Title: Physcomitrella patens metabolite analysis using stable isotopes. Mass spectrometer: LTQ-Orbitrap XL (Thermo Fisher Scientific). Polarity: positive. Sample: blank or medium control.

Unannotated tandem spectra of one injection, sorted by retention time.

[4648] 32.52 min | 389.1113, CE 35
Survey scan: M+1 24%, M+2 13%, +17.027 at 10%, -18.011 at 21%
<peaks>
[370.938, 245]
[353.082, 38]
[347.911, 53]
[344.187, 56]
[343.173, 49]
[325.244, 25]
[308.161, 21]
[307.196, 30]
[296.982, 999]
[281.047, 48]
[223.118, 122]
[166.829, 69]
[149.128, 109]
[137.146, 22]
[133.076, 22]
</peaks>

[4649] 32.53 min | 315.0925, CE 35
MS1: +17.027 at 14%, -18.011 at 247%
<peaks>
[303.093, 39]
[299.071, 99]
[297.971, 27]
[297.151, 999]
[291.962, 42]
[287.186, 49]
[273.980, 355]
[272.751, 58]
[271.126, 62]
[270.125, 93]
[269.125, 167]
[254.938, 103]
[251.180, 23]
[227.017, 33]
[222.990, 97]
[213.176, 21]
[200.064, 24]
</peaks>

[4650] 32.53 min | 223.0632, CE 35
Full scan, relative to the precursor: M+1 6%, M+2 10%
<peaks>
[209.902, 97]
[208.089, 999]
[207.250, 82]
[182.935, 239]
</peaks>

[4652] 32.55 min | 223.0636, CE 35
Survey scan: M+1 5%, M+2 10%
<peaks>
[209.109, 86]
[208.078, 170]
[207.096, 999]
[183.040, 43]
</peaks>

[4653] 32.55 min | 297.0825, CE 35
<peaks>
[281.068, 999]
[279.241, 23]
</peaks>

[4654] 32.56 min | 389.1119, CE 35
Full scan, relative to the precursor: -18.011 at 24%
<peaks>
[371.079, 261]
[347.786, 52]
[344.196, 29]
[343.135, 52]
[326.376, 43]
[325.362, 72]
[296.983, 999]
[281.205, 42]
[223.021, 54]
[151.119, 33]
[149.086, 100]
</peaks>

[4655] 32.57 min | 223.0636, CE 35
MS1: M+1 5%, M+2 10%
<peaks>
[210.177, 80]
[208.010, 999]
[182.977, 229]
</peaks>

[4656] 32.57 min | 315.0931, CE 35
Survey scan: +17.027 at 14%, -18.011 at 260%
<peaks>
[299.140, 36]
[298.014, 38]
[296.997, 999]
[294.878, 46]
[287.235, 70]
[279.151, 53]
[278.046, 28]
[274.056, 348]
[273.331, 107]
[270.223, 73]
[269.168, 135]
[259.233, 28]
[251.869, 54]
[219.270, 74]
[217.025, 27]
[177.145, 30]
[169.089, 28]
[133.153, 32]
</peaks>

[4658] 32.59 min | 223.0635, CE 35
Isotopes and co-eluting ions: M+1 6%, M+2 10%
<peaks>
[209.081, 97]
[208.119, 196]
[207.071, 999]
[182.997, 44]
</peaks>

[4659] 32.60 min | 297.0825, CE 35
<peaks>
[281.098, 999]
[279.299, 25]
</peaks>

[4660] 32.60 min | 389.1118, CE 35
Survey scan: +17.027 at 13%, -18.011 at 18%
<peaks>
[371.142, 210]
[370.430, 47]
[353.096, 59]
[347.881, 45]
[344.191, 26]
[343.250, 38]
[342.202, 27]
[326.200, 31]
[325.191, 60]
[307.110, 23]
[297.004, 999]
[281.186, 23]
[223.215, 72]
[166.915, 73]
[151.104, 24]
[149.157, 94]
[133.080, 36]
</peaks>

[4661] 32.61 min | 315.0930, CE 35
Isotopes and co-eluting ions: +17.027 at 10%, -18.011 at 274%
<peaks>
[305.682, 35]
[299.266, 40]
[298.354, 80]
[297.036, 999]
[291.833, 56]
[287.244, 30]
[279.230, 31]
[270.077, 28]
[269.182, 64]
[254.809, 37]
[223.146, 39]
[175.045, 22]
[167.037, 22]
</peaks>

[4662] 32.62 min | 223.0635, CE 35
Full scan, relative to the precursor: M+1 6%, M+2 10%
<peaks>
[210.105, 104]
[208.081, 999]
[207.109, 80]
[182.930, 243]
</peaks>

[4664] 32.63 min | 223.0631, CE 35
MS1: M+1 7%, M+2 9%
<peaks>
[209.046, 93]
[208.145, 195]
[207.097, 999]
[183.081, 49]
</peaks>

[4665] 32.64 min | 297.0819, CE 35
<peaks>
[281.109, 999]
[279.154, 32]
</peaks>

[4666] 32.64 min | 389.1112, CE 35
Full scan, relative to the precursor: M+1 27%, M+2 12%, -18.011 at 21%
<peaks>
[372.254, 34]
[371.060, 216]
[370.387, 40]
[344.190, 20]
[343.151, 34]
[326.325, 20]
[296.955, 999]
[281.159, 30]
[223.134, 85]
[166.925, 71]
[149.086, 116]
[136.081, 23]
[133.075, 22]
</peaks>

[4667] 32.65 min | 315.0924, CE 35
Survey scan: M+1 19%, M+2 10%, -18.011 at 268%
<peaks>
[306.064, 50]
[299.240, 129]
[297.110, 999]
[291.849, 73]
[291.072, 95]
[279.961, 25]
[279.083, 90]
[273.996, 334]
[273.210, 237]
[270.072, 80]
[269.060, 101]
[258.274, 24]
[245.013, 23]
[222.991, 91]
[216.927, 32]
[203.138, 23]
[184.110, 29]
[171.209, 32]
</peaks>

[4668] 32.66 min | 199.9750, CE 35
<peaks>
[176.770, 32]
[159.038, 999]
[100.160, 23]
[74.169, 52]
</peaks>

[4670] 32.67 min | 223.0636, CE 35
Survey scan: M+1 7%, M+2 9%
<peaks>
[209.111, 94]
[208.115, 196]
[207.040, 999]
[183.129, 51]
</peaks>

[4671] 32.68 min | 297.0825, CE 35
<peaks>
[281.129, 999]
[279.189, 22]
</peaks>

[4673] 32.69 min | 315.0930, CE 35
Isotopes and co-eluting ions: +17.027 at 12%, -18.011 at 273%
<peaks>
[307.158, 58]
[302.799, 26]
[297.086, 999]
[296.365, 89]
[294.707, 43]
[293.116, 40]
[291.691, 42]
[287.239, 23]
[279.271, 87]
[273.995, 224]
[273.239, 64]
[271.165, 57]
[270.289, 46]
[269.209, 205]
[223.184, 38]
[176.004, 21]
[109.110, 24]
</peaks>

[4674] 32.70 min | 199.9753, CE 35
<peaks>
[176.856, 34]
[158.994, 999]
[100.132, 21]
</peaks>

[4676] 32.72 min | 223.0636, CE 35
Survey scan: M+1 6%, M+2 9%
<peaks>
[209.082, 95]
[208.090, 197]
[207.095, 999]
[182.987, 41]
</peaks>

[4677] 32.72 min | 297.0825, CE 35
<peaks>
[281.055, 999]
[279.075, 23]
</peaks>

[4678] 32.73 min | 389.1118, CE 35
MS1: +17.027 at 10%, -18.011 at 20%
<peaks>
[371.173, 233]
[353.109, 28]
[343.284, 22]
[325.114, 39]
[296.956, 999]
[281.088, 38]
[223.184, 71]
[166.877, 55]
[149.197, 125]
[136.041, 23]
</peaks>

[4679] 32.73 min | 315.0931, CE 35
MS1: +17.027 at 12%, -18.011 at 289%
<peaks>
[303.030, 41]
[299.006, 51]
[298.170, 36]
[297.136, 999]
[294.287, 53]
[291.811, 67]
[287.180, 46]
[279.282, 122]
[274.111, 134]
[273.260, 64]
[270.873, 32]
[269.999, 56]
[269.255, 150]
[241.286, 34]
[223.204, 62]
[196.217, 32]
[189.232, 36]
[159.203, 39]
</peaks>

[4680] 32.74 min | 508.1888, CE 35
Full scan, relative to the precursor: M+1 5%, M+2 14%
<peaks>
[490.260, 149]
[489.285, 75]
[471.831, 61]
[466.701, 186]
[464.804, 47]
[461.877, 238]
[461.070, 67]
[445.689, 45]
[444.998, 999]
[444.241, 125]
[377.917, 61]
[370.875, 722]
[296.971, 546]
[281.177, 128]
[223.150, 445]
[206.947, 43]
[166.892, 104]
[149.144, 57]
</peaks>

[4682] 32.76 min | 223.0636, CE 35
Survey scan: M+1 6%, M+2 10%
<peaks>
[209.084, 86]
[208.130, 175]
[207.078, 999]
[182.984, 49]
</peaks>

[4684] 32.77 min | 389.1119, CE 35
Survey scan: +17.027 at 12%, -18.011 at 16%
<peaks>
[371.129, 261]
[348.013, 33]
[347.282, 27]
[344.168, 28]
[343.117, 35]
[326.116, 23]
[325.037, 48]
[297.058, 999]
[281.235, 42]
[237.242, 21]
[223.122, 46]
[167.096, 25]
[149.181, 91]
[133.105, 26]
</peaks>

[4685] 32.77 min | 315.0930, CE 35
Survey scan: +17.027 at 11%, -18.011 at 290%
<peaks>
[300.807, 44]
[299.028, 81]
[298.195, 69]
[297.060, 999]
[296.304, 161]
[291.778, 84]
[283.292, 30]
[276.880, 49]
[273.932, 305]
[272.810, 68]
[271.145, 38]
[257.217, 84]
[237.302, 30]
[223.213, 84]
[203.261, 59]
[197.253, 31]
[177.187, 92]
[114.109, 30]
</peaks>

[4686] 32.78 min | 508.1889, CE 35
<peaks>
[496.787, 33]
[490.157, 43]
[477.749, 32]
[472.248, 49]
[467.707, 34]
[463.428, 28]
[462.564, 791]
[461.840, 250]
[448.756, 33]
[445.130, 999]
[444.485, 294]
[371.056, 722]
[296.993, 307]
[281.191, 84]
[223.148, 222]
[207.179, 49]
[166.983, 90]
[149.075, 84]
</peaks>

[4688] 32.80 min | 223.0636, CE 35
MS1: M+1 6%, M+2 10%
<peaks>
[209.032, 92]
[208.091, 180]
[207.119, 999]
[183.077, 50]
</peaks>

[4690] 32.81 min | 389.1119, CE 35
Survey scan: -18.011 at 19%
<peaks>
[372.012, 27]
[370.986, 233]
[353.037, 27]
[347.901, 28]
[343.317, 34]
[325.104, 56]
[298.760, 20]
[296.953, 999]
[281.051, 24]
[223.251, 55]
[166.907, 49]
[149.119, 99]
</peaks>

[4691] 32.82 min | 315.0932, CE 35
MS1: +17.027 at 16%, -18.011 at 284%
<peaks>
[305.941, 22]
[299.211, 38]
[297.095, 999]
[294.940, 35]
[287.213, 32]
[281.270, 90]
[279.083, 78]
[273.871, 334]
[273.261, 105]
[270.108, 97]
[269.117, 127]
[237.169, 48]
[223.190, 90]
[219.253, 61]
[215.234, 50]
[177.124, 46]
[169.133, 36]
[149.063, 23]
</peaks>

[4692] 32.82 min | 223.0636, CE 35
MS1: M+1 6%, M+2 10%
<peaks>
[210.033, 83]
[208.110, 999]
[207.085, 66]
[183.069, 245]
</peaks>

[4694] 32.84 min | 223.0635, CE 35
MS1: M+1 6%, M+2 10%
<peaks>
[209.034, 94]
[208.091, 179]
[207.103, 999]
[182.993, 61]
</peaks>

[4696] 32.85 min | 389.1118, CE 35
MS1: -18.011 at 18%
<peaks>
[372.189, 24]
[371.051, 198]
[353.241, 27]
[347.985, 25]
[344.087, 38]
[343.135, 56]
[326.188, 33]
[324.981, 52]
[307.087, 30]
[296.931, 999]
[281.082, 20]
[223.146, 44]
[167.073, 73]
[149.121, 99]
[137.175, 26]
</peaks>

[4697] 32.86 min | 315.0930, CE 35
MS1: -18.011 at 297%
<peaks>
[307.014, 33]
[297.029, 999]
[294.766, 34]
[292.003, 31]
[287.194, 37]
[281.083, 33]
[279.134, 73]
[274.031, 295]
[270.099, 96]
[268.983, 39]
[252.224, 26]
[249.260, 41]
[239.193, 35]
[217.260, 27]
[207.990, 27]
[197.039, 22]
[167.194, 20]
[97.037, 53]
</peaks>

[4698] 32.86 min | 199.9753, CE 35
<peaks>
[176.889, 37]
[158.983, 999]
[74.044, 59]
</peaks>

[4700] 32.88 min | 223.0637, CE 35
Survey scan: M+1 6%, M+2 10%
<peaks>
[209.083, 97]
[208.120, 182]
[207.112, 999]
[183.026, 45]
</peaks>

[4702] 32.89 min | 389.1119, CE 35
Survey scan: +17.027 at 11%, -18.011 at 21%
<peaks>
[370.931, 273]
[353.286, 28]
[347.947, 23]
[344.285, 30]
[342.981, 39]
[307.288, 21]
[296.997, 999]
[281.274, 52]
[223.178, 41]
[166.807, 57]
[149.132, 68]
</peaks>

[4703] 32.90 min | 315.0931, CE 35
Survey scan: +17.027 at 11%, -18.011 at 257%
<peaks>
[308.980, 57]
[298.967, 31]
[296.990, 999]
[292.917, 29]
[291.920, 58]
[279.193, 63]
[273.980, 321]
[270.253, 70]
[269.106, 152]
[251.138, 27]
[229.168, 31]
[226.968, 30]
[223.031, 156]
[211.243, 37]
[137.177, 23]
[97.024, 21]
</peaks>

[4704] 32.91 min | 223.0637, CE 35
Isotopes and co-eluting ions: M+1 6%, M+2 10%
<peaks>
[210.036, 79]
[208.060, 999]
[206.964, 70]
[183.075, 226]
</peaks>

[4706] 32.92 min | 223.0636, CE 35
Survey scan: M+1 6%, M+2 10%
<peaks>
[209.082, 90]
[208.146, 204]
[207.057, 999]
[183.019, 51]
</peaks>

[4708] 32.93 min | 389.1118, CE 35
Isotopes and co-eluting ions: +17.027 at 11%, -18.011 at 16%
<peaks>
[371.092, 180]
[353.159, 37]
[348.128, 28]
[344.302, 61]
[343.104, 42]
[326.032, 35]
[325.200, 38]
[296.943, 999]
[281.084, 29]
[223.104, 44]
[166.896, 63]
[149.064, 122]
</peaks>

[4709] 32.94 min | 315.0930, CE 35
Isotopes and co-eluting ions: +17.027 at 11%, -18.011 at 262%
<peaks>
[305.987, 154]
[298.104, 36]
[296.963, 999]
[287.097, 83]
[284.992, 26]
[280.335, 39]
[279.269, 52]
[274.033, 522]
[273.329, 108]
[270.307, 118]
[269.223, 85]
[259.319, 26]
[255.187, 23]
[251.204, 30]
[233.263, 61]
[223.198, 125]
[198.997, 27]
[99.081, 21]
</peaks>

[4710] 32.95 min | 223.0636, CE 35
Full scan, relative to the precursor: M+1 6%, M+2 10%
<peaks>
[210.080, 99]
[208.091, 999]
[207.029, 76]
[182.979, 270]
</peaks>

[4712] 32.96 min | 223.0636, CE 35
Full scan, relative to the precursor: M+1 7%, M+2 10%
<peaks>
[210.125, 21]
[209.020, 99]
[208.089, 182]
[207.136, 999]
[182.929, 52]
</peaks>

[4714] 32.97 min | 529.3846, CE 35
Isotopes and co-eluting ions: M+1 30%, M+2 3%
<peaks>
[484.372, 30]
[482.400, 999]
[342.258, 800]
</peaks>

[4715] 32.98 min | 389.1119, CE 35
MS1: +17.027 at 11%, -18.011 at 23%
<peaks>
[375.277, 28]
[372.332, 32]
[371.027, 251]
[353.041, 25]
[348.024, 30]
[344.091, 30]
[343.165, 39]
[325.255, 37]
[296.925, 999]
[281.187, 52]
[223.143, 43]
[167.028, 47]
[149.135, 118]
[133.146, 22]
</peaks>

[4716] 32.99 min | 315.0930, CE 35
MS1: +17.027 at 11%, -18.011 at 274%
<peaks>
[305.689, 55]
[299.155, 39]
[297.788, 35]
[297.053, 999]
[283.186, 58]
[279.134, 40]
[277.345, 36]
[273.888, 295]
[270.158, 43]
[269.250, 169]
[256.889, 33]
[248.159, 35]
[223.049, 70]
[219.275, 28]
[213.024, 26]
[177.212, 27]
[165.155, 39]
[133.160, 28]
</peaks>

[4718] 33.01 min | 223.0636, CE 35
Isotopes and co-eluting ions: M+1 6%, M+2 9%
<peaks>
[209.049, 84]
[208.163, 199]
[207.092, 999]
[183.002, 46]
</peaks>

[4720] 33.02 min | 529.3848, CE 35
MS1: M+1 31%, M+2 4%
<peaks>
[511.105, 34]
[484.589, 35]
[483.965, 21]
[482.431, 999]
[342.394, 647]
</peaks>

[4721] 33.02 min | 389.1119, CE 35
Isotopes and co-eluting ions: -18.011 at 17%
<peaks>
[371.138, 151]
[370.242, 59]
[353.046, 36]
[347.832, 45]
[343.011, 58]
[325.018, 52]
[296.923, 999]
[280.919, 24]
[223.070, 67]
[166.868, 81]
[149.096, 122]
</peaks>

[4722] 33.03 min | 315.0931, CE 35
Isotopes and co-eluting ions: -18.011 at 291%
<peaks>
[306.313, 26]
[298.793, 45]
[297.940, 50]
[297.120, 999]
[296.358, 74]
[286.921, 117]
[283.779, 73]
[279.071, 93]
[277.706, 51]
[274.063, 491]
[272.848, 66]
[269.855, 44]
[269.114, 83]
[252.271, 43]
[223.201, 57]
[177.126, 28]
[149.123, 45]
[145.015, 30]
</peaks>

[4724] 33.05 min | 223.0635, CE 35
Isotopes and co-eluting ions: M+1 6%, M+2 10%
<peaks>
[209.991, 22]
[209.087, 96]
[208.085, 192]
[207.042, 999]
[183.002, 58]
</peaks>

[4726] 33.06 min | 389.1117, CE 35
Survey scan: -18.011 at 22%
<peaks>
[372.051, 31]
[371.184, 248]
[353.135, 24]
[348.034, 20]
[344.205, 31]
[343.080, 21]
[325.011, 30]
[297.011, 999]
[281.103, 53]
[222.993, 33]
[149.088, 92]
[135.179, 24]
</peaks>

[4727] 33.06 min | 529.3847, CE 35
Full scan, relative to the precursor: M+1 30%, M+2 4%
<peaks>
[511.170, 145]
[493.685, 42]
[492.790, 23]
[487.959, 67]
[482.442, 999]
[342.318, 987]
</peaks>

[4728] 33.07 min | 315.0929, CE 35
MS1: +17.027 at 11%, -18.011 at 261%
<peaks>
[299.107, 45]
[297.051, 999]
[291.882, 31]
[287.024, 25]
[279.071, 62]
[274.245, 30]
[270.197, 59]
[269.234, 169]
[265.290, 25]
[256.967, 46]
[255.181, 27]
[243.291, 48]
[223.088, 98]
[213.090, 28]
[203.083, 24]
[137.097, 29]
</peaks>

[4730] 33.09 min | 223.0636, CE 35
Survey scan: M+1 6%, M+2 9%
<peaks>
[209.099, 95]
[208.144, 192]
[207.044, 999]
[182.945, 52]
</peaks>
